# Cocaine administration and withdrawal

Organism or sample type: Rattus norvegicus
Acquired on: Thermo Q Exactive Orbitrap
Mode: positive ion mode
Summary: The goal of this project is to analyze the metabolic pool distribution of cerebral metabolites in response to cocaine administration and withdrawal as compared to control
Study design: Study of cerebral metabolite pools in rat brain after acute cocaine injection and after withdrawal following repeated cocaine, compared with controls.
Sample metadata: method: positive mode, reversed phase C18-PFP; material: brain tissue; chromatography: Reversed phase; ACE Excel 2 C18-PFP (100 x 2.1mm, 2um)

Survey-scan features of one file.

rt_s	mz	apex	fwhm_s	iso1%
195	174.2	3.6e4	31	-
195	224.1	3.3e4	32	-
195	120.1	3.0e4	21	-
195	607.2	2.3e4	4	-
196	315.2	8.6e4	2	-
196	638.3	4.5e4	2	-
196	316.2	3.4e4	3	-
196	550.3	3.4e4	2	34
196	606.9	2.4e4	6	-
196	328.2	3.2e4	3	-
197	334.2	4.1e4	2	-
197	208.4	2.7e4	3	-
197	128.2	2.7e4	15	-
197	296.3	2.7e4	4	-
197	546.7	5.0e4	3	-
197	177.0	4.9e4	5	-
197	368.2	3.3e4	2	31
197	764.4	2.6e4	2	39
198	192.2	5.1e4	2	-
198	569.4	4.1e4	2	-
198	253.2	3.5e4	3	-
198	293.3	2.3e4	3	-
198	718.6	2.3e4	3	-
199	247.3	3.0e4	2	-
199	462.3	6.2e4	2	-
199	463.4	5.7e4	1	45
199	340.2	2.6e4	4	-
199	352.2	2.5e4	2	-
199	442.2	2.2e4	4	-
199	141.2	3.6e4	14	-
199	356.5	2.6e4	3	-
200	831.9	2.3e4	3	-
201	301.0	5.7e4	3	-
201	876.1	3.2e4	2	-
201	846.4	2.3e4	4	-
201	173.0	7.0e4	25	-
201	682.4	4.2e4	2	59
201	350.2	4.1e4	2	-
201	304.1	2.8e4	3	-
202	214.0	9.6e4	4	-
202	280.1	4.8e4	3	-
202	707.2	4.3e4	4	-
202	594.3	3.2e4	2	43
202	707.7	2.8e4	6	53
202	702.7	2.4e4	3	56
202	303.1	2.4e4	3	-
202	197.1	1.0e5	6	-
202	175.1	3.5e4	35	-
202	867.3	3.3e4	3	39
202	343.1	2.6e4	2	-
202	282.1	2.5e4	7	-
202	265.2	4.5e4	3	-
202	795.0	3.1e4	2	49
202	863.0	2.7e4	3	-
203	378.1	2.8e4	2	-
203	316.1	2.6e4	4	-
203	314.0	4.9e4	3	-
203	613.5	3.4e4	3	38
203	591.3	3.3e4	2	54
204	939.5	8.9e4	3	-
204	206.9	3.5e4	32	-
204	747.9	2.7e4	3	-
204	95.2	7.5e4	6	-
204	953.3	2.6e4	5	-
204	854.4	2.6e4	3	-
204	293.3	2.2e4	2	-
205	292.3	4.7e4	3	-
205	546.9	4.1e4	2	-
205	206.1	4.1e4	6	-
205	278.1	2.6e4	4	-
205	328.2	2.1e4	2	-
205	244.1	5.1e4	2	-
205	261.2	3.9e4	3	-
205	355.2	3.8e4	3	-
205	209.0	3.4e4	20	-
205	817.7	3.3e4	2	-
205	828.4	2.8e4	3	-
205	346.1	2.3e4	4	-
205	372.3	5.8e4	2	-
205	676.1	2.9e4	2	53
206	179.2	4.0e4	10	-
206	94.3	3.2e4	12	-
206	697.0	2.6e4	4	-
206	377.2	6.2e4	2	-
206	871.2	5.7e4	3	34
206	269.1	3.6e4	2	-
206	645.4	2.4e4	2	-
207	469.1	1.0e5	2	-
207	263.3	3.6e4	3	-
207	960.0	3.6e4	2	-
207	756.2	2.5e4	3	-
207	349.1	2.2e4	3	-
207	870.5	3.8e4	4	-
207	92.6	2.6e4	3	-
208	130.2	1.1e5	2	-
208	985.9	2.1e4	4	-
208	208.1	5.5e4	2	-
208	396.3	2.1e4	2	-
208	850.0	5.1e4	5	-
208	337.6	4.2e4	2	-
